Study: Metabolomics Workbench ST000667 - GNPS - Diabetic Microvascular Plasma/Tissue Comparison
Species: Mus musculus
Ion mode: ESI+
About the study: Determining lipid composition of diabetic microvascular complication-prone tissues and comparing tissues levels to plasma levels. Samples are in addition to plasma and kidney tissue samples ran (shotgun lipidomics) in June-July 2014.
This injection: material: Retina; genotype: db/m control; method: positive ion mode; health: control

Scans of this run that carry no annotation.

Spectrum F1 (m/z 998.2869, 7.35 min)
[221.0841, 8]
[266.9973, 15]
[281.0496, 32]
[285.0125, 7]
[297.0809, 7]
[299.0595, 17]
[341.0190, 39]
[355.0693, 162]
[355.1037, 8]
[371.1024, 182]
[415.0375, 7]
[429.0875, 105]
[445.1188, 125]
[503.1055, 50]
[519.1372, 26]
[963.2214, 19]
[963.2553, 82]
[998.2833, 1000]

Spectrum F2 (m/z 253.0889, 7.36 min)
[59.0633, 358]
[88.9371, 32]
[114.9530, 36]
[116.9681, 698]
[134.9791, 50]
[195.0360, 1000]
[253.0910, 121]

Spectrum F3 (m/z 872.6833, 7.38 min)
[184.0735, 103]
[814.6304, 1000]
[872.6810, 212]

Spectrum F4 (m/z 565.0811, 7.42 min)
[116.9684, 34]
[161.0939, 63]
[195.0354, 238]
[203.1104, 47]
[221.1198, 41]
[310.9990, 60]
[329.0074, 136]
[371.0535, 1000]
[473.4051, 51]
[491.4091, 35]
[529.4545, 107]
[547.4674, 48]
[565.0807, 71]

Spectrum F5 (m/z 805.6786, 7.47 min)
[184.0731, 281]
[392.2916, 36]
[393.2950, 23]
[413.3037, 57]
[414.3079, 70]
[606.5564, 10]
[664.5747, 42]
[747.6093, 19]
[805.6757, 1000]

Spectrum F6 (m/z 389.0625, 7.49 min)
[116.9688, 368]
[134.9780, 55]
[195.0377, 1000]
[371.0571, 169]
[389.0670, 58]

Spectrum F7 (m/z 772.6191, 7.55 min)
[184.0730, 141]
[631.5635, 451]
[772.6146, 1000]

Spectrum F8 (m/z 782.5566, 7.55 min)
[217.0194, 129]
[262.2517, 33]
[417.3313, 89]
[418.3420, 42]
[587.5630, 137]
[588.5306, 1000]
[599.5025, 38]
[599.5820, 76]
[602.6038, 114]
[631.5508, 97]
[631.5858, 65]
[640.5750, 39]
[641.5721, 85]
[641.5879, 104]
[641.6031, 65]
[723.4849, 69]
[764.6386, 349]
[764.6813, 43]

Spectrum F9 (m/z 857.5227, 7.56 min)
[217.0165, 49]
[663.4942, 1000]
[663.5754, 242]
[798.5092, 47]

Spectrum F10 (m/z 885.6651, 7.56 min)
[59.0659, 78]
[689.5118, 30]
[690.5103, 178]
[691.5078, 45]
[691.5961, 30]
[700.5374, 195]
[765.5108, 125]
[782.4766, 63]
[825.5114, 601]
[885.6687, 1000]

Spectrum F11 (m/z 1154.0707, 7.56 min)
[588.5292, 1000]
[1095.8203, 102]
[1154.0667, 938]

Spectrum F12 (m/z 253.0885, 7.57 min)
[59.0632, 381]
[88.9372, 34]
[116.9685, 768]
[134.9788, 59]
[195.0361, 1000]
[253.0894, 135]

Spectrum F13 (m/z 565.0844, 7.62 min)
[195.0348, 269]
[310.9966, 98]
[329.0046, 209]
[353.0381, 35]
[371.0529, 1000]

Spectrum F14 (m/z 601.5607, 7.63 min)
[59.0644, 8]
[123.1184, 22]
[262.2616, 33]
[462.4331, 79]
[528.4704, 117]
[528.4879, 15]
[601.5638, 1000]

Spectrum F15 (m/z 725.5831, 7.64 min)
[59.0629, 200]
[362.2762, 16]
[364.2688, 11]
[365.2574, 42]
[531.4813, 43]
[531.5045, 23]
[552.3138, 20]
[553.3168, 20]
[608.4235, 27]
[609.3851, 41]
[621.5462, 7]
[640.4753, 14]
[640.5039, 28]
[665.4373, 126]
[665.4752, 79]
[725.5933, 1000]

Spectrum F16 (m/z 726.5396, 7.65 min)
[164.0084, 17]
[415.2165, 11]
[415.2337, 10]
[563.5355, 22]
[585.5207, 15]
[683.4971, 125]
[685.4341, 318]
[726.5355, 1000]

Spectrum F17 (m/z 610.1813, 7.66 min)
[221.0839, 121]
[266.9998, 105]
[281.0518, 125]
[285.0096, 39]
[299.0638, 25]
[326.9639, 38]
[355.0706, 641]
[371.0967, 28]
[373.0831, 20]
[400.9887, 59]
[415.0365, 57]
[489.0579, 35]
[577.1331, 37]
[610.1833, 1000]

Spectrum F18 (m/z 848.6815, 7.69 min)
[184.0733, 111]
[790.6297, 1000]
[848.6778, 227]

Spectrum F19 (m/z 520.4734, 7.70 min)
[107.0495, 148]
[149.0578, 447]
[167.0695, 157]
[391.3174, 727]
[447.3801, 1000]
[503.4237, 38]
[503.4450, 70]
[520.4656, 189]

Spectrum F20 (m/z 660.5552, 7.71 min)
[187.1485, 39]
[203.1795, 86]
[269.2264, 100]
[287.2358, 173]
[313.2685, 39]
[338.2021, 31]
[339.2864, 1000]
[361.2725, 185]
[625.5153, 197]
[643.5256, 339]
[660.5518, 892]

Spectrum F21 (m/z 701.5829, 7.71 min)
[59.0631, 226]
[195.0335, 13]
[581.5365, 17]
[701.5794, 1000]

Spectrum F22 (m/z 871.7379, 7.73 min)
[184.0716, 161]
[253.0875, 49]
[677.5985, 137]
[811.6507, 42]
[813.6819, 1000]
[871.7316, 227]

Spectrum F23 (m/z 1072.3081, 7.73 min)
[221.0837, 12]
[223.0639, 10]
[266.9992, 9]
[281.0501, 41]
[297.0801, 11]
[299.0592, 13]
[341.0171, 39]
[355.0689, 183]
[359.0273, 10]
[371.0999, 169]
[415.0344, 12]
[429.0859, 111]
[445.1177, 121]
[503.1059, 57]
[519.1362, 20]
[577.1171, 10]
[1037.2655, 126]
[1072.3033, 1000]

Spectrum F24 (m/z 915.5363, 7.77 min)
[59.0632, 33]
[184.0670, 62]
[195.0374, 136]
[253.0898, 321]
[721.4516, 32]
[721.5009, 1000]
[722.0975, 39]
[732.6083, 52]
[855.5266, 64]
[857.4866, 42]
[915.5256, 292]

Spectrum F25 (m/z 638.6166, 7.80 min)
[59.0627, 176]
[219.1013, 19]
[290.2564, 20]
[313.2696, 93]
[314.2761, 89]
[315.2777, 49]
[364.2816, 26]
[364.2950, 87]
[365.2958, 51]
[489.3857, 18]
[490.4029, 57]
[562.5627, 23]
[603.5214, 285]
[620.5267, 24]
[620.5876, 35]
[621.5319, 84]
[636.5633, 29]
[638.6185, 1000]

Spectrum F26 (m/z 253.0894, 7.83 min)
[59.0635, 397]
[116.9684, 772]
[134.9791, 75]
[195.0369, 1000]
[253.0902, 75]

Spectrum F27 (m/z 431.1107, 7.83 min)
[116.9672, 222]
[134.9780, 117]
[195.0364, 597]
[237.0823, 1000]

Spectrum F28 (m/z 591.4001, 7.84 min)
[59.0617, 159]
[427.0286, 122]
[448.9880, 283]
[472.9768, 32]
[503.0311, 100]
[530.9807, 68]
[531.0247, 34]
[533.3542, 1000]
[591.3990, 533]

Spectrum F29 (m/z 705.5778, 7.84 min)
[59.0624, 141]
[217.0160, 19]
[294.3089, 87]
[313.2818, 145]
[547.4343, 59]
[547.4631, 296]
[705.5771, 1000]

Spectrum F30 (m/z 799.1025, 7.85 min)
[217.0174, 548]
[411.0435, 1000]
[605.0742, 555]
[657.5661, 38]
[799.0995, 260]

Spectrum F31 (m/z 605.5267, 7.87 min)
[59.0621, 38]
[59.0665, 47]
[217.0183, 820]
[411.0482, 1000]
[569.4483, 117]

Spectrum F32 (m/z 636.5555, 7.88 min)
[239.2401, 60]
[289.2479, 38]
[313.2739, 516]
[339.2826, 48]
[363.2859, 405]
[601.5123, 1000]
[619.5277, 282]
[619.5475, 145]

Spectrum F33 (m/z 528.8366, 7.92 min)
[163.0179, 31]
[367.1926, 1000]
[507.3467, 295]
[511.4745, 49]
[528.8420, 335]

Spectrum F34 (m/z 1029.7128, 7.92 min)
[184.0732, 55]
[857.6364, 90]
[981.6313, 115]
[1018.7213, 1000]
[1019.7243, 35]
[1021.7278, 32]
[1029.7115, 109]

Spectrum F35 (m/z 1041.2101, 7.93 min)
[835.6624, 67]
[857.6382, 1000]
[858.6398, 109]
[981.6285, 925]
[982.6353, 120]
[1037.3502, 40]
[1041.2053, 168]

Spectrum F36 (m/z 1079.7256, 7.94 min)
[184.0730, 33]
[1020.7269, 147]
[1021.7318, 1000]

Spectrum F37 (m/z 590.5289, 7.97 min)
[59.0626, 348]
[60.0649, 42]
[191.1104, 12]
[201.0422, 25]
[291.2291, 31]
[313.2674, 48]
[315.2764, 11]
[468.9269, 13]
[486.0700, 13]
[510.4279, 41]
[555.3329, 28]
[555.5014, 46]
[573.3724, 32]
[573.4073, 72]
[573.5441, 21]
[590.5355, 1000]

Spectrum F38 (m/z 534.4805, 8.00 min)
[107.0466, 162]
[107.0560, 75]
[121.0690, 106]
[149.0575, 634]
[163.1064, 92]
[163.1239, 31]
[167.0694, 311]
[405.3343, 1000]
[411.0966, 195]
[427.0920, 50]
[445.1047, 51]
[461.3985, 768]
[461.4257, 255]
[517.2984, 219]
[517.4460, 383]

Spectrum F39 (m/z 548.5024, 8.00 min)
[149.0597, 50]
[163.1109, 774]
[177.1258, 51]
[205.1215, 474]
[223.1283, 75]
[261.1846, 53]
[264.2756, 67]
[475.4113, 1000]
[492.4323, 66]
[531.2664, 41]
[531.4127, 41]
[531.4672, 171]
[548.4987, 567]

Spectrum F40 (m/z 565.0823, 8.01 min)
[195.0350, 209]
[268.9521, 46]
[329.0039, 104]
[353.0349, 42]
[371.0526, 1000]
[565.0867, 108]

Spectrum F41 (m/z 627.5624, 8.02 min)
[59.0605, 354]
[59.0656, 1000]
[131.0842, 197]
[293.2244, 441]
[311.2426, 758]
[313.2576, 609]
[356.2894, 649]
[577.5347, 413]
[609.5759, 637]
[609.5906, 212]

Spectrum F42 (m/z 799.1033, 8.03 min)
[217.0172, 479]
[411.0441, 1000]
[587.0727, 54]
[605.0730, 287]
[739.5536, 61]
[799.1054, 184]

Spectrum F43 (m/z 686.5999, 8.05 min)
[293.2253, 71]
[311.2352, 117]
[341.3038, 1000]
[385.2726, 190]
[651.5330, 176]
[669.5402, 215]

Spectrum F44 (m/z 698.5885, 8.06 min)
[123.1161, 34]
[397.2925, 41]
[425.3208, 555]
[551.5043, 748]
[616.5305, 51]
[616.5557, 275]
[698.5786, 1000]

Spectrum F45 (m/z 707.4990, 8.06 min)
[59.0639, 50]
[630.9960, 35]
[707.4965, 1000]

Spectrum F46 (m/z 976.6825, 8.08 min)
[624.5016, 52]
[782.6051, 26]
[835.6500, 750]
[914.6558, 23]
[916.4409, 23]
[917.3383, 23]
[918.3040, 201]
[976.6813, 1000]

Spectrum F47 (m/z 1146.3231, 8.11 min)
[221.0845, 9]
[266.9983, 7]
[281.0493, 31]
[297.0805, 9]
[299.0602, 9]
[341.0171, 30]
[355.0683, 128]
[371.0999, 126]
[415.0336, 7]
[429.0859, 107]
[445.1184, 98]
[503.1062, 45]
[519.1376, 20]
[577.1229, 10]
[651.1434, 9]
[1095.2427, 9]
[1111.2827, 107]
[1146.3191, 1000]

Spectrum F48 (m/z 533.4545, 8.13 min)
[57.0718, 13]
[59.0631, 35]
[179.1086, 159]
[263.1606, 147]
[339.8925, 63]
[472.9771, 74]
[533.4559, 1000]

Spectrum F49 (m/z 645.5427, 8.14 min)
[171.1180, 9]
[175.1488, 7]
[187.1506, 11]
[189.1636, 17]
[203.1802, 28]
[245.2274, 14]
[259.2419, 15]
[267.2683, 7]
[269.2251, 60]
[287.2361, 152]
[341.3037, 231]
[361.2729, 44]
[627.5313, 47]
[643.4790, 9]
[645.5403, 1000]

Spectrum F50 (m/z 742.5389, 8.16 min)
[203.1753, 130]
[267.2718, 58]
[269.2278, 43]
[287.2375, 45]
[311.2946, 31]
[341.3069, 81]
[548.4827, 41]
[627.5293, 717]
[627.5560, 154]
[628.4710, 44]
[707.4907, 164]
[725.4949, 24]
[725.5168, 308]
[725.5463, 71]
[725.5995, 24]
[742.5354, 1000]

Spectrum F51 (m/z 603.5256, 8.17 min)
[59.0677, 17]
[95.0823, 43]
[262.2570, 205]
[263.2555, 207]
[280.2616, 49]
[463.4331, 32]
[530.4754, 17]
[530.4891, 51]
[585.5754, 107]
[586.5643, 71]
[603.5339, 1000]

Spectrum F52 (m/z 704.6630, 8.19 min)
[59.0633, 230]
[60.0677, 9]
[262.2489, 13]
[628.5888, 13]
[628.6111, 33]
[646.6071, 19]
[702.3895, 12]
[704.6576, 1000]

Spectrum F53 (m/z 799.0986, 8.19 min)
[217.0178, 459]
[264.2657, 34]
[393.0370, 36]
[411.0439, 1000]
[605.0718, 250]
[618.6161, 52]
[780.6607, 74]
[799.0972, 156]

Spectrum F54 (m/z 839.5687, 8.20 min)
[195.0355, 659]
[645.6027, 284]
[645.6327, 145]
[652.5138, 127]
[653.5453, 248]
[654.5402, 394]
[655.6176, 64]
[656.6010, 76]
[656.6182, 248]
[698.5145, 79]
[762.4869, 82]
[774.5745, 104]
[778.5820, 139]
[779.6077, 62]
[780.6175, 465]
[781.5740, 62]
[822.5282, 171]
[839.5599, 1000]

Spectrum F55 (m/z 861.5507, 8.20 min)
[217.0162, 112]
[313.1418, 38]
[667.5236, 1000]
[800.2941, 61]
[861.5465, 340]

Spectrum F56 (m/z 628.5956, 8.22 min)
[250.2529, 29]
[262.2531, 271]
[264.2670, 20]
[280.2696, 10]
[355.0674, 57]
[371.1010, 12]
[439.3835, 51]
[523.4694, 56]
[593.5330, 30]
[610.5806, 113]
[628.5984, 1000]

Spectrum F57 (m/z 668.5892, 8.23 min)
[650.6163, 40]
[668.5895, 1000]

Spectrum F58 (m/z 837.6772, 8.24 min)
[184.0717, 20]
[341.3185, 19]
[601.5751, 30]
[643.5859, 54]
[643.6140, 59]
[651.5263, 62]
[652.5346, 416]
[654.6143, 148]
[733.4040, 15]
[778.6013, 214]
[837.6739, 1000]

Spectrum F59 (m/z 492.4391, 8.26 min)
[107.0485, 377]
[121.0674, 56]
[149.0601, 714]
[163.1114, 147]
[167.0702, 263]
[251.0448, 43]
[307.1064, 145]
[363.1724, 168]
[411.1046, 36]
[419.2461, 165]
[419.3504, 983]
[475.2987, 271]
[475.4108, 1000]
[492.4368, 743]

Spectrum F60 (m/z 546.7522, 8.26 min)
[149.0619, 47]
[161.1022, 49]
[167.0688, 66]
[203.1049, 173]
[217.1606, 170]
[219.1063, 57]
[219.1712, 57]
[219.1808, 95]
[220.1092, 95]
[235.1634, 118]
[259.1745, 124]
[261.1454, 370]
[275.1588, 64]
[276.1707, 458]
[473.3929, 167]
[487.4489, 57]
[529.4293, 59]
[529.4556, 1000]

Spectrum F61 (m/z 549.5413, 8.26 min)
[107.0499, 259]
[108.0529, 106]
[121.0646, 38]
[149.0596, 738]
[150.0627, 336]
[163.1115, 155]
[164.1143, 75]
[167.0700, 452]
[168.0733, 176]
[205.1213, 75]
[206.1243, 45]
[219.1736, 72]
[220.1763, 53]
[419.3496, 520]
[420.3533, 1000]
[475.4118, 330]
[476.4145, 823]
[532.4772, 268]

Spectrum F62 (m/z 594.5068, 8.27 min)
[161.0945, 424]
[203.1057, 296]
[217.1571, 70]
[259.1693, 71]
[275.1632, 53]
[276.1664, 71]
[309.3272, 101]
[310.3120, 321]
[311.3144, 270]
[327.3319, 46]
[328.3342, 78]
[473.3963, 568]
[529.4590, 1000]
[545.4499, 95]
[546.4626, 47]
[553.4573, 32]
[594.5085, 167]

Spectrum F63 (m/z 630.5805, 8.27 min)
[55.0638, 10]
[100.1128, 298]
[318.1377, 31]
[411.3464, 27]
[557.4982, 62]
[630.5780, 1000]

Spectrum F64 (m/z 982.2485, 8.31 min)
[266.9992, 31]
[281.0515, 54]
[297.0806, 28]
[299.0621, 26]
[341.0157, 44]
[341.0322, 11]
[355.0702, 166]
[371.0988, 221]
[415.0435, 9]
[429.0836, 73]
[429.1148, 16]
[445.1201, 123]
[445.1548, 17]
[503.0932, 38]
[519.1317, 33]
[972.7158, 9]
[979.0613, 9]
[982.2529, 1000]

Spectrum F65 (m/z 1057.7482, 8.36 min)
[184.0737, 61]
[885.6675, 79]
[999.7542, 57]
[1009.6608, 114]
[1046.7501, 1000]
[1047.7520, 63]
[1057.7444, 144]

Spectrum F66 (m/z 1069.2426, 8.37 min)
[863.6870, 70]
[885.6688, 1000]
[886.6729, 149]
[1009.6599, 944]
[1010.6622, 187]
[1065.3024, 32]
[1069.2360, 245]

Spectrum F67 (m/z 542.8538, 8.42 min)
[367.1944, 1000]
[507.5116, 40]
[535.3774, 293]
[542.8536, 608]

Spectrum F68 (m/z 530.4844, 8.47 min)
[147.0432, 625]
[148.0462, 152]
[165.0551, 1000]
[166.0586, 329]
[187.0757, 236]
[203.1076, 425]
[204.1128, 226]
[221.1196, 749]
[222.1222, 635]
[259.1695, 831]
[260.1721, 777]
[277.1838, 210]
[278.1786, 205]
[473.3974, 166]
[474.4053, 371]
[474.4375, 84]
[528.7548, 67]
[528.7872, 67]

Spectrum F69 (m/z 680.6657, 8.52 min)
[59.0628, 139]
[264.2687, 15]
[381.2934, 7]
[439.2023, 7]
[495.2645, 44]
[551.3285, 46]
[586.5826, 6]
[604.6010, 39]
[607.3900, 60]
[622.5987, 9]
[662.6296, 7]
[663.4509, 189]
[680.6620, 1000]

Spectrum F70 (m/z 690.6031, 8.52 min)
[178.0904, 35]
[264.2767, 81]
[315.2636, 155]
[341.3000, 119]
[341.3138, 97]
[365.3536, 67]
[369.3519, 56]
[389.3040, 259]
[575.5070, 175]
[604.6046, 179]
[604.6270, 43]
[622.5934, 44]
[655.5543, 340]
[655.5796, 157]
[673.5541, 83]
[673.5668, 38]
[673.5900, 447]
[690.5987, 1000]

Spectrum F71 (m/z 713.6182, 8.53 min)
[59.0623, 224]
[517.9764, 12]
[519.2626, 96]
[519.3296, 12]
[519.4824, 58]
[655.5771, 13]
[655.6204, 39]
[696.6141, 13]
[713.6110, 1000]

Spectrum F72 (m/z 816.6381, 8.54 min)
[152.9822, 25]
[184.0742, 97]
[195.0356, 541]
[517.3953, 27]
[604.5995, 29]
[631.5513, 133]
[635.6609, 30]
[636.6512, 60]
[653.6597, 30]
[654.6668, 122]
[675.5161, 41]
[675.6225, 52]
[747.5126, 72]
[749.4785, 54]
[756.5619, 65]
[765.5264, 33]
[781.5963, 33]
[816.6365, 1000]

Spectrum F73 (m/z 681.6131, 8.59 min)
[59.0622, 68]
[440.2030, 57]
[495.2696, 104]
[496.2500, 68]
[496.2741, 107]
[551.3295, 80]
[552.3284, 182]
[576.5077, 31]
[607.3882, 52]
[608.3947, 315]
[623.3873, 46]
[664.4540, 1000]

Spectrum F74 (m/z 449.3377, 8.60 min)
[59.0623, 1000]
[60.0625, 136]
[116.9656, 328]
[134.9843, 123]
[195.0376, 430]
[196.0375, 388]
[197.0385, 198]
[197.0449, 309]
[253.0899, 322]
[255.0956, 182]
[255.1207, 126]
[283.0048, 133]
[318.9932, 94]
[362.9017, 100]
[369.3008, 203]
[388.9397, 208]
[391.0607, 209]
[432.3499, 110]
